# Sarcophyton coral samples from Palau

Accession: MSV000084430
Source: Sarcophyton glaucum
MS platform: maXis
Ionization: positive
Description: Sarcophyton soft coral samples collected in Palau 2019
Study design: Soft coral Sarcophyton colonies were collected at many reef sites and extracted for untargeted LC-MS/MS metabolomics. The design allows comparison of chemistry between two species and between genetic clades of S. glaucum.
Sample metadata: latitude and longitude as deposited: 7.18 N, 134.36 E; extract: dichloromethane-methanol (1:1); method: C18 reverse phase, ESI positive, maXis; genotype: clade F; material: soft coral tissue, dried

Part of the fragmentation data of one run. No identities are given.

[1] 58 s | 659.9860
strong, > 30 % | 315.1455	341.1988	371.1721
medium, 5–30 % | 313.1281	325.2036	342.1998	355.1843	316.1496	357.1570	327.2201	339.1467	339.1854	622.0255	355.2163	343.2118	356.1792	361.2278	602.0269	341.1609	345.2320	593.2546	387.1653	353.1653	427.0116	262.9166	356.2296	373.1936

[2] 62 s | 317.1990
strong, > 30 % | 119.0557	105.0376	107.0537	159.0907	315.1465	145.0740	133.0735	157.0744	121.0711	161.0721	93.0366	143.0595	135.0527	147.0907	171.0923	131.0584	135.0890	173.1084	183.0954	81.0346	197.1098	199.1292	149.0681
medium, 5–30 % | 185.1114	299.1859	175.0876	169.0774	213.1457

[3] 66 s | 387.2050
strong, > 30 % | 355.1779	387.2060
medium, 5–30 % | 337.1613	371.1797	356.1792	325.2016	327.2168	385.1898	359.1755	341.1699	385.2248	353.1593	299.1434
weak, ≤ 5 % | 343.1739	369.1568	357.1556	271.0778

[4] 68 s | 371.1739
strong, > 30 % | 371.1745
medium, 5–30 % | 353.1653	355.1801	311.9357	297.9761	270.9069
weak, ≤ 5 % | 337.1649	327.1537	245.9238	247.9180	355.9475	369.1634	274.9210	133.0346	248.9592	120.9456

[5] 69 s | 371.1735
strong, > 30 % | 371.1737
medium, 5–30 % | 355.1774	353.1665	247.9170	355.9431	157.0764	369.1580	354.1676	369.1917
weak, ≤ 5 % | 337.1680	271.9165	247.9563	331.9447	159.0907	280.9608	229.9071

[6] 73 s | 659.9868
strong, > 30 % | 341.1984	355.1790	327.2205
medium, 5–30 % | 355.2129	339.1841	343.2117	357.1898	342.1996	325.1999	326.2041	387.2057	345.2272	602.0185	622.0281	343.1834	328.2140	356.2162	359.1737	659.9781	315.1409	492.7892	357.1538

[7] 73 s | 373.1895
strong, > 30 % | 373.1892
medium, 5–30 % | 355.1808	371.1741	355.9397	297.9778	371.2117	247.9155	339.1795	195.1282	353.1566	107.0527	135.0488	271.9153
weak, ≤ 5 % | 357.1929	245.9255	313.9347	100.9396	353.9478	270.9566

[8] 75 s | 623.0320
strong, > 30 % | 623.0313	540.0036	477.9850
medium, 5–30 % | 558.0149	475.9888	393.9617	455.9817	415.9645	413.9694	331.9420	541.0065	289.9298	351.9493	457.9784
weak, ≤ 5 % | 311.9346	291.9246	269.9224	353.9466	333.9390	478.9854	290.9132	373.9556

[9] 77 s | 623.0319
strong, > 30 % | 623.0320	540.0037	477.9863
medium, 5–30 % | 558.0155	393.9630	475.9891	455.9818	413.9701	415.9661	331.9432	541.0052	351.9497	289.9297
weak, ≤ 5 % | 457.9790	373.9557	269.9226	333.9377	478.9829

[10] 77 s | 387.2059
strong, > 30 % | 355.1785	387.2049
medium, 5–30 % | 369.1964	337.1656	356.1788	359.1783	341.1694	338.1778	370.1931
weak, ≤ 5 % | 357.1851	327.2213	159.0897	343.1848	385.1772	327.1134	196.8840	197.0341	108.9700	192.9802	301.1297	327.1915

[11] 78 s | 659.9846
strong, > 30 % | 341.1613	341.1967
medium, 5–30 % | 342.1650	355.1771	339.1820	356.1808	602.0143	325.2007	343.2129	345.2244	357.1954	353.1966	327.2182	340.1846	359.2036	342.2039	357.1522	622.0228
weak, ≤ 5 % | 358.1907	344.2076	578.5349	328.2252	343.1693	496.9516	347.1816	517.6520	387.2014	345.1692

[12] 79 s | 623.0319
strong, > 30 % | 623.0317	540.0042	477.9850
medium, 5–30 % | 558.0150	475.9890	393.9621	455.9821	413.9701	331.9424	415.9667	541.0062	351.9508	457.9799	289.9289
weak, ≤ 5 % | 395.9576	353.9471	287.9337

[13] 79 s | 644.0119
strong, > 30 % | 341.1620	327.2192	644.0121	325.2006	602.0256
medium, 5–30 % | 342.1660	328.2217	339.1800	326.1996	329.2339	637.9741	342.1985	331.1402	603.0266	417.8254
weak, ≤ 5 % | 197.1046	340.1859	518.0018	323.1878

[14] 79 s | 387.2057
strong, > 30 % | 387.2071	355.1791
medium, 5–30 % | 337.1666	369.1917	356.1804	385.1560	341.1707	359.1798	161.0718
weak, ≤ 5 % | 250.9314	240.8918	237.0240	371.1686	330.9166	237.2366	361.1877	157.0776	239.0836	385.2243	248.9672	357.1608	312.9002

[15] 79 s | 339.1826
strong, > 30 % | 339.1828
medium, 5–30 % | 323.1513	301.1719	202.9277	121.0716	277.1216

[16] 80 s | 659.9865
strong, > 30 % | 341.1627
medium, 5–30 % | 342.1648	341.1976	355.1780	339.1820	343.2146	325.2065
weak, ≤ 5 % | 327.2150	622.0283	355.2136	345.1580	602.0234	359.1765	357.1883	326.2101	343.1735	359.2057	345.2307	340.1827	356.1802	361.2251	420.8442	323.1622	313.1571

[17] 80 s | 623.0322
strong, > 30 % | 623.0317	540.0039	477.9842
medium, 5–30 % | 558.0147	393.9627	475.9890	455.9821	413.9695	541.0064	331.9437	415.9633	351.9496	289.9292	457.9786
weak, ≤ 5 % | 373.9542	269.9210	291.9252	395.9580

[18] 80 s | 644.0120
strong, > 30 % | 341.1621	327.2180	325.2026	644.0111	602.0187
medium, 5–30 % | 341.1973	342.1604	328.2235	339.1853	326.2028	622.0317	582.0096	340.1855	327.1493
weak, ≤ 5 % | 639.9699	328.1786	617.9579	438.9679

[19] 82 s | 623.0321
strong, > 30 % | 623.0316	540.0040	477.9846
medium, 5–30 % | 558.0149	475.9886	393.9632	455.9825	415.9655	413.9706	331.9430	541.0067	351.9490	289.9290
weak, ≤ 5 % | 457.9780	329.9470	269.9216	353.9449	478.9869

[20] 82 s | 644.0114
strong, > 30 % | 327.2184	325.2027	602.0190	644.0085	341.1628
medium, 5–30 % | 339.1804	326.2090	328.2210	341.1972	342.1644	603.0160
weak, ≤ 5 % | 410.8892	617.9620	119.0544

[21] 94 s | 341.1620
strong, > 30 % | 341.1620
medium, 5–30 % | 339.1817	297.1674	323.1481	105.0405
weak, ≤ 5 % | 313.1626	145.0725	135.0526	230.9118	133.0708	187.0224	140.9930

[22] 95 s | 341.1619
strong, > 30 % | 341.1611
medium, 5–30 % | 339.1800	313.1618	121.0704	119.0581
weak, ≤ 5 % | 323.1490	214.9334	160.8953	217.1850	169.0769

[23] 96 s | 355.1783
strong, > 30 % | 355.1776
medium, 5–30 % | 337.1648
weak, ≤ 5 % | 105.0377	339.1811	238.9582	133.0726	159.0573	258.8621	159.0927	173.0117

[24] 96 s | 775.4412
strong, > 30 % | 399.2048	400.2094
medium, 5–30 % | 157.0576	401.2161	355.1771
weak, ≤ 5 % | 325.2010	341.1630	622.0310	288.9055	388.2065	351.2351	435.1580	337.1633	387.1732	644.0018

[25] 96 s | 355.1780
strong, > 30 % | 355.1780
medium, 5–30 % | 337.1624	311.1825	339.1810
weak, ≤ 5 % | 188.9007	243.1248	353.1641	338.1693	81.0356	353.1969	130.9723	214.8956	156.8614

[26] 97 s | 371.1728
strong, > 30 % | 371.1743
medium, 5–30 % | 247.9151	313.9315	100.9386	297.9785	269.9214	355.9488	369.1548	351.9438	243.9174	327.1877	254.9130	311.9362	271.9199	267.9298	254.9828

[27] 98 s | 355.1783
strong, > 30 % | 355.1775
medium, 5–30 % | 339.1847	337.1703	121.0723	327.1788
weak, ≤ 5 % | 353.2124	197.1162	312.9003	117.0392	338.1772	189.1105	340.1811	216.0956	311.1859	149.0720	231.1217	119.0555

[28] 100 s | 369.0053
strong, > 30 % | 337.1637	119.0598	327.1938	149.0712	157.0758	120.9477	307.9745	191.0868	145.0744	100.9366	278.9518	310.9662	331.9457	367.1928	107.0554	250.9189	297.1279	262.9673	359.2380

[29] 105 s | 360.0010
strong, > 30 % | 358.2012	357.1913	123.0505	121.0340	185.1096	161.0704	340.1855	339.1794	137.0696	169.0773	133.0734	183.0919	341.1730	149.0721	79.0185	155.0607	228.8585	145.0742	343.2670	162.9801	139.0496	189.1433
medium, 5–30 % | 131.0537	175.0892	298.8650	107.0511	203.1189	225.1469

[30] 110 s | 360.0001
strong, > 30 % | 357.1950	177.0656	358.2000	107.0544	133.0728	171.0937	157.0752	341.2018	210.1198	211.1296	188.8987	135.0518	197.1125	185.1107
medium, 5–30 % | 105.0369	253.1811	301.2000	342.1862	119.0550	358.1639	179.0647	175.0882	177.0440	341.1591	145.0744	187.1244	121.0704	177.1022

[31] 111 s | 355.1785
strong, > 30 % | 355.1804
medium, 5–30 % | 337.1635	177.0626	105.0379	353.2043	353.1668	81.0356	313.1312	185.1098	179.0841
weak, ≤ 5 % | 93.0354

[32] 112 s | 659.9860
strong, > 30 % | 341.1976	355.1795	357.1931	343.2126	339.1819
medium, 5–30 % | 327.2171	341.1627	325.1987	342.2036	356.1841	602.0142	326.2085	622.0354	340.1894	359.2081	343.1750	309.0007	359.1718	358.1962

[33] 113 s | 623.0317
strong, > 30 % | 623.0314	540.0032	477.9848
medium, 5–30 % | 558.0144	393.9634	475.9891	455.9819	413.9700	415.9642	331.9424	541.0081	351.9494	457.9781	289.9295
weak, ≤ 5 % | 373.9552	269.9223	353.9449	478.9873	290.9132	395.9581

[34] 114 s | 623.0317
strong, > 30 % | 623.0319	540.0036	477.9840
medium, 5–30 % | 558.0156	475.9899	393.9625	455.9821	413.9693	415.9656	331.9433	541.0059	289.9304	351.9493	457.9792
weak, ≤ 5 % | 269.9224	478.9872	333.9393	353.9454	291.9241

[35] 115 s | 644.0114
strong, > 30 % | 327.2170	325.2029	602.0195	644.0110
medium, 5–30 % | 341.1982	339.1792	326.2009	328.2208	342.2009	358.1944	582.0188	603.0219	622.0233	562.0128	343.2095	336.8696	158.9408	539.9862
weak, ≤ 5 % | 308.9738	455.9800

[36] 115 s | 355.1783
strong, > 30 % | 355.1789	337.1610	339.1811
medium, 5–30 % | 338.1687	353.1563	133.0726	313.1885	204.9139	201.1040	283.9665	253.1821	105.0362	107.0526	202.9337

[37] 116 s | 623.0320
strong, > 30 % | 623.0319	540.0039	477.9850
medium, 5–30 % | 558.0153	475.9899	393.9629	455.9822	413.9702	415.9658	331.9438	541.0059	351.9496	289.9302
weak, ≤ 5 % | 457.9786	478.9784	333.9399	269.9204

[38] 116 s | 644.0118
strong, > 30 % | 327.2181	325.2013	644.0121	602.0230
medium, 5–30 % | 328.2282	341.1938	339.1821	326.2029	343.1848	342.1979	622.0264	562.0012	603.0168	340.1966	251.0782	543.4910	329.2310
weak, ≤ 5 % | 484.8538

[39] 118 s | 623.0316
strong, > 30 % | 623.0313	540.0034	477.9845
medium, 5–30 % | 558.0162	475.9889	393.9624	455.9826	415.9654	413.9700	331.9432	541.0056	351.9496	457.9778
weak, ≤ 5 % | 289.9290	353.9471	478.9838

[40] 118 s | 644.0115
strong, > 30 % | 327.2157	644.0084	325.2007	602.0220	339.1826
medium, 5–30 % | 341.1976	326.2049	328.2209	603.0248	341.1672	622.0200	343.2067	288.9242	343.1806	637.9672	329.1242	332.9370	346.2334	582.0136	517.9973	435.9688
weak, ≤ 5 % | 339.1414	182.9177

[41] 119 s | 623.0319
strong, > 30 % | 623.0321	540.0035	477.9852	558.0154
medium, 5–30 % | 475.9893	393.9634	455.9822	413.9705	415.9659	541.0070	331.9424	351.9506	457.9780	289.9292
weak, ≤ 5 % | 329.9472	353.9456	290.9128	395.9593	291.9257	269.9224

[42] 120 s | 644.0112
strong, > 30 % | 327.2166	644.0092	325.2031	602.0245
medium, 5–30 % | 328.2219	341.1983	339.1857	326.2057	622.0258	603.0178	357.1992	342.1992	368.8694	331.1636	248.9630
weak, ≤ 5 % | 329.1659	534.6109	372.8926

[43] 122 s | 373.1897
strong, > 30 % | 373.1894	371.1761
medium, 5–30 % | 100.9395	247.9138	355.1800	371.2124	355.9457	353.9448	173.1098	130.9764	254.9068	315.1468	276.9713	297.9788	269.9216	351.9523	245.9177	158.9005	331.9514	143.0580	296.9225	91.0185	237.1535

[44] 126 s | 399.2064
strong, > 30 % | 399.2060
medium, 5–30 % | 339.1821
weak, ≤ 5 % | 340.1864	115.9279	133.9417	131.0588	341.1996	247.9159	93.0361	130.9725	119.0536

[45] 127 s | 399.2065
strong, > 30 % | 399.2063
medium, 5–30 % | 339.1822
weak, ≤ 5 % | 340.1856	115.9285	341.1936	133.9431	143.0573	130.9710	171.0920	133.0746	197.1118	157.0766	246.9047	159.0675	333.9403	179.0782	371.9540

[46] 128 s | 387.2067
strong, > 30 % | 387.2062
medium, 5–30 % | 355.1779	359.1794	371.1775	171.0913	341.1567	385.1592	339.1788	343.1823	145.0732	368.1862	256.8865	315.1449
weak, ≤ 5 % | 217.0387	229.0997	368.8943	377.1897

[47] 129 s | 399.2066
strong, > 30 % | 399.2061
medium, 5–30 % | 339.1820	115.9293	133.9419
weak, ≤ 5 % | 340.1861	113.9319	341.1967	247.9127	357.1939	112.9604	130.9738	229.9037	341.1725	157.0763	117.0377	119.0544	373.9547	311.9349	277.0686	397.1909	309.9415	329.9539	274.9189	187.1335	367.1365	245.9172	151.9569	243.9218

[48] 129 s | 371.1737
strong, > 30 % | 296.1256	198.0808
medium, 5–30 % | 371.1725	355.9436	355.1758	247.9158	369.1982	353.9500	100.9382	58.9207	297.1332	246.9050	288.9696	317.9874	285.9386	351.9492

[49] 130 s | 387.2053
strong, > 30 % | 387.2056
medium, 5–30 % | 339.1844	341.1696	359.1791	357.1936	371.1757	84.9259	369.1866	343.1773	385.1564	357.1547	131.0592	341.1278	351.1461	229.0912	293.1205	355.1962	385.1886	355.1429

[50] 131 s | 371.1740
strong, > 30 % | 296.1249	198.0798
medium, 5–30 % | 371.1747	355.1794	229.9039	313.9309	271.9209	230.0745	297.1260	355.9400	297.9772	247.9202	118.9492	219.0531	120.9454	120.9975	369.1834	329.9429	189.0748	100.9375	250.9223	287.9812

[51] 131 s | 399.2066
strong, > 30 % | 399.2056
medium, 5–30 % | 339.1837	115.9276	367.1395	289.9312	113.9338	331.9462	130.9742	247.9175	206.9118	133.9413	269.9242	397.1895	340.1884	311.9346	373.9711	352.9377
weak, ≤ 5 % | 166.9972	393.9522	241.9055	207.0134	131.9504
